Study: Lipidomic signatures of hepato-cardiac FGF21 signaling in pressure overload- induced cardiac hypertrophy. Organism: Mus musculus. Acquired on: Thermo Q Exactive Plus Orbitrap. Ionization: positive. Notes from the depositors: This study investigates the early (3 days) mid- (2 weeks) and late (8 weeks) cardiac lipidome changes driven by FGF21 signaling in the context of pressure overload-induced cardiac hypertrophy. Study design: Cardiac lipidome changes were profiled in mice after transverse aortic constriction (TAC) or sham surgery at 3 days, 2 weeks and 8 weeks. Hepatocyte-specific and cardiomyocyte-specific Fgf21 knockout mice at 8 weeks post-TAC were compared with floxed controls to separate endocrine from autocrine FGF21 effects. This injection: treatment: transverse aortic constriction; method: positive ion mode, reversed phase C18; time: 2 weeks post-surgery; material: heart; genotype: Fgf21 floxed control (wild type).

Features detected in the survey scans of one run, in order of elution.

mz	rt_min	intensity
354.2843	13.07	3.2e5
352.3050	13.07	6.9e4
746.6059	13.10	1.2e6
568.5660	13.10	4.5e5
623.6195	13.10	2.8e5
610.6243	13.10	2.7e5
800.6173	13.10	2.0e5
756.5910	13.10	1.9e5
1187.7496	13.10	1.5e5
658.5101	13.10	1.0e5
834.6686	13.10	9.0e4
195.1378	13.10	8.6e4
400.3779	13.10	8.5e4
748.5436	13.10	7.8e4
874.6673	13.13	1.5e6
798.6015	13.13	6.2e5
848.6155	13.13	4.9e5
662.5717	13.13	4.5e5
599.5031	13.13	3.0e5
872.6822	13.13	2.6e5
482.4045	13.13	2.6e5
526.4310	13.13	2.2e5
424.3626	13.13	1.9e5
570.4576	13.13	1.8e5
468.3889	13.13	1.6e5
1204.7763	13.13	1.5e5
556.4416	13.13	1.2e5
614.4837	13.13	1.2e5
820.5825	13.13	1.1e5
320.2062	13.13	1.0e5
502.3733	13.13	9.4e4
609.6036	13.13	8.3e4
504.3525	13.13	8.3e4
856.5823	13.13	7.5e4
485.3873	13.13	7.0e4
652.6714	13.17	1.7e6
825.6828	13.17	1.6e6
806.5694	13.17	1.4e6
565.5663	13.17	1.4e6
864.6465	13.17	1.2e6
666.6869	13.17	9.8e5
759.6380	13.17	8.9e5
742.5748	13.17	5.5e5
846.6689	13.17	4.4e5
786.6561	13.17	3.2e5
812.6153	13.17	2.9e5
864.6250	13.17	2.0e5
891.6676	13.17	1.9e5
756.6262	13.17	1.8e5
768.5906	13.17	1.7e5
540.4465	13.17	1.5e5
512.4154	13.17	1.5e5
600.4680	13.17	9.2e4
432.2375	13.17	9.0e4
326.3775	13.17	7.9e4
626.6597	13.17	7.1e4
244.1903	13.17	6.9e4
356.2426	13.17	6.9e4
810.5995	13.20	1.9e6
786.6013	13.20	1.9e6
758.5698	13.20	1.0e6
860.6843	13.20	9.6e5
826.5707	13.20	8.2e5
782.5700	13.20	5.1e5
822.6354	13.20	4.2e5
818.6405	13.20	3.4e5
438.3783	13.20	2.5e5
790.5750	13.20	1.8e5
596.5971	13.20	1.6e5
720.5904	13.20	1.5e5
584.4728	13.20	1.3e5
806.6733	13.23	2.3e5
496.4201	13.23	1.8e5
452.3939	13.23	1.8e5
785.5893	13.23	1.5e5
282.2785	13.23	9.4e4
512.5033	13.23	9.4e4
416.2638	13.23	9.1e4
863.6343	13.23	7.4e4
460.2900	13.23	7.0e4
472.4354	13.23	7.0e4
182.1902	13.23	6.9e4
422.3835	13.23	6.9e4
612.5925	13.26	1.0e6
167.1541	13.26	9.0e5
734.5696	13.26	7.7e5
368.4244	13.26	7.3e5
821.6494	13.26	6.6e5
792.5537	13.26	4.5e5
341.3043	13.26	4.4e5
852.6474	13.26	4.0e5
458.4713	13.26	3.0e5
770.6034	13.26	2.2e5
878.6633	13.26	1.9e5
286.3098	13.26	1.9e5
830.5681	13.26	1.9e5
430.3884	13.26	1.7e5
450.3572	13.26	1.6e5
714.5857	13.26	1.3e5
744.5544	13.26	1.0e5
420.2951	13.26	1.0e5
366.2480	13.26	1.0e5
748.5274	13.26	9.9e4
408.3678	13.26	9.8e4
703.5748	13.26	8.5e4
416.3729	13.26	8.3e4
764.5244	13.26	8.1e4
490.3371	13.26	7.3e4
380.3364	13.26	7.1e4
334.1853	13.26	7.0e4
424.4869	13.30	7.5e5
487.5061	13.30	1.6e5
595.5881	13.30	1.4e5
836.5426	13.30	1.3e5
492.4041	13.30	1.3e5
416.3002	13.30	1.0e5
396.4556	13.30	9.9e4
376.2688	13.30	9.8e4
434.2744	13.30	8.7e4
372.3466	13.30	8.3e4
501.4078	13.30	8.3e4
400.2688	13.30	8.2e4
610.5768	13.30	7.1e4
822.6003	13.34	9.1e5
770.6506	13.34	8.0e5
478.3885	13.34	2.5e5
796.6217	13.34	9.4e4
458.4196	13.34	9.3e4
275.2769	13.34	8.3e4
448.3264	13.34	7.7e4
272.2579	13.34	7.3e4
807.6096	13.37	1.6e6
775.6679	13.37	1.6e6
850.6676	13.37	1.5e6
718.6109	13.37	8.8e5
854.6618	13.37	4.4e5
391.2834	13.37	4.4e5
371.3148	13.37	4.1e5
876.6816	13.37	3.6e5
798.6374	13.37	3.6e5
794.6426	13.37	1.8e5
831.5714	13.37	1.1e5
777.5994	13.37	1.0e5
573.4400	13.37	7.2e4
890.6619	13.41	1.9e6
871.7360	13.41	9.6e5
824.6132	13.41	8.9e5
832.6201	13.41	2.3e5
228.2318	13.41	1.8e5
543.5689	13.41	1.1e5
748.5423	13.41	1.0e5
819.6922	13.44	8.2e5
845.7205	13.44	7.8e5
313.2728	13.44	4.5e5
522.5969	13.44	1.1e5
444.2949	13.44	1.0e5
696.6498	13.44	1.0e5
732.5900	13.48	1.6e6
801.6551	13.48	1.5e6
1363.9234	13.48	6.2e5
604.6021	13.48	6.1e5
339.2886	13.48	5.5e5
665.4601	13.48	2.7e5
515.5375	13.48	2.5e5
763.6052	13.48	2.1e5
812.6154	13.48	2.1e5
339.3443	13.48	1.2e5
503.3193	13.48	7.7e4
839.6983	13.51	1.9e6
688.5874	13.51	1.7e6
874.6996	13.51	1.6e6
838.6285	13.51	7.3e5
848.6841	13.51	4.5e5
818.6061	13.51	3.4e5
542.5655	13.51	2.5e5
794.6062	13.51	1.5e5
256.2629	13.51	8.0e4
237.1482	13.51	7.4e4
848.6150	13.54	1.4e6
808.6173	13.54	4.7e5
745.6257	13.54	2.7e5
892.6549	13.54	2.2e5
872.6372	13.54	2.1e5
601.5190	13.54	7.8e4
240.2429	13.54	7.1e4
866.6629	13.58	1.5e6
892.6782	13.58	1.4e6
846.6209	13.58	3.6e5
758.6066	13.61	1.9e6
832.6629	13.61	1.1e6
665.5909	13.61	9.7e5
806.6075	13.61	7.6e5
337.2730	13.61	5.0e5
762.6372	13.61	3.2e5
460.2687	13.61	1.3e5
919.6971	13.61	1.3e5
896.6368	13.61	8.7e4
800.6171	13.65	1.7e6
744.5912	13.65	2.9e5
638.6081	13.65	1.6e5
